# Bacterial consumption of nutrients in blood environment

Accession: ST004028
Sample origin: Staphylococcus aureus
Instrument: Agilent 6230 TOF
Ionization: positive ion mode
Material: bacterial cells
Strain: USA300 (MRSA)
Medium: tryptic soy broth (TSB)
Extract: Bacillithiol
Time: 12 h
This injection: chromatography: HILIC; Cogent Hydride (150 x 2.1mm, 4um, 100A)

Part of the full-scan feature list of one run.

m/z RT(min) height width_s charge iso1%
186.120 5.73 1.0e4 8 - -
911.466 5.73 1.0e4 12 1 54
200.108 5.73 9.4e3 4 - -
356.196 5.73 7.7e3 11 - -
578.384 5.73 7.1e3 14 - -
365.190 5.73 7.0e3 8 - -
266.153 5.73 6.3e3 4 - -
167.097 5.73 6.2e3 22 - -
765.078 5.75 1.8e4 13 1 28
466.226 5.75 1.6e4 7 - -
140.143 5.75 1.4e4 9 - -
584.313 5.75 1.2e4 9 - -
370.230 5.75 1.1e4 24 - -
267.143 5.75 9.7e3 6 - -
195.128 5.75 6.5e3 11 - -
956.091 5.75 6.5e3 11 - -
270.182 5.75 6.5e3 5 - -
372.248 5.75 5.8e3 9 - -
57.059 5.77 2.0e4 9 - -
787.060 5.77 1.4e4 13 - -
576.389 5.77 1.0e4 9 - -
393.237 5.77 9.9e3 7 - -
780.531 5.77 9.2e3 6 - -
116.121 5.77 9.1e3 9 - -
115.086 5.77 6.0e3 27 - -
55.054 5.78 4.4e4 10 - -
734.472 5.78 1.4e4 9 1 39
196.101 5.78 1.1e4 11 - -
116.117 5.78 9.1e3 32 - -
394.248 5.78 8.4e3 74 - -
277.195 5.80 1.5e4 8 - -
343.181 5.80 1.3e4 6 - -
490.228 5.80 1.2e4 33 - -
249.989 5.80 1.2e4 6 - -
173.081 5.80 1.0e4 15 - -
520.329 5.80 6.6e3 12 - -
826.222 5.80 6.6e3 12 - -
715.092 5.80 6.2e3 12 - -
562.256 5.80 6.0e3 13 - -
266.161 5.80 5.9e3 6 - -
795.519 5.80 5.9e3 19 - -
79.990 5.82 2.0e4 20 - -
261.134 5.82 2.0e4 11 - -
97.008 5.82 1.9e4 36 - -
166.091 5.82 1.6e4 15 - -
154.125 5.82 1.5e4 9 - -
163.004 5.82 1.2e4 18 - -
371.128 5.82 1.1e4 15 - -
400.312 5.82 1.0e4 9 - -
444.343 5.82 9.1e3 12 - -
82.945 5.82 8.6e3 16 - -
773.531 5.82 8.4e3 164 - -
228.140 5.82 8.3e3 8 - -
430.170 5.82 8.2e3 9 - -
655.035 5.82 8.0e3 12 - -
271.971 5.82 7.8e3 4 - -
412.156 5.82 7.1e3 8 - -
222.199 5.82 5.6e3 7 - -
264.115 5.82 5.5e3 8 - -
263.108 5.83 4.4e4 11 - -
80.948 5.83 2.2e4 17 - -
180.020 5.83 1.6e4 18 - -
696.639 5.83 1.5e4 9 1 55
182.116 5.83 1.4e4 15 - -
413.313 5.83 8.5e3 5 - -
341.258 5.83 8.5e3 14 - -
201.138 5.83 8.5e3 11 - -
619.436 5.83 6.7e3 27 - -
395.178 5.83 6.6e3 12 - -
138.991 5.83 6.5e3 12 - -
540.324 5.83 6.0e3 10 - -
536.293 5.83 5.8e3 10 - -
356.291 5.83 5.7e3 14 - -
164.090 5.85 4.8e4 17 - -
508.243 5.85 4.7e4 9 1 36
822.556 5.85 3.0e4 9 1 58
84.080 5.85 3.0e4 21 - -
190.049 5.85 2.7e4 10 - -
312.236 5.85 2.4e4 14 - -
138.052 5.85 2.4e4 17 - -
846.568 5.85 2.0e4 12 1 51
149.021 5.85 1.4e4 12 - -
133.091 5.85 1.4e4 23 - -
111.049 5.85 1.2e4 17 - -
626.334 5.85 1.2e4 8 - -
133.131 5.85 9.9e3 21 - -
185.119 5.85 9.5e3 7 - -
618.407 5.85 8.5e3 8 - -
543.453 5.85 8.3e3 8 - -
458.384 5.85 7.6e3 26 - -
357.200 5.85 6.6e3 8 - -
504.295 5.85 6.4e3 10 - -
143.075 5.85 6.3e3 7 - -
578.389 5.85 6.0e3 5 - -
698.356 5.85 5.6e3 4 - -
152.071 5.87 2.6e4 22 - -
337.180 5.87 1.8e4 5 - -
217.112 5.87 1.8e4 22 - -
197.057 5.87 1.6e4 9 - -
169.091 5.87 1.6e4 11 - -
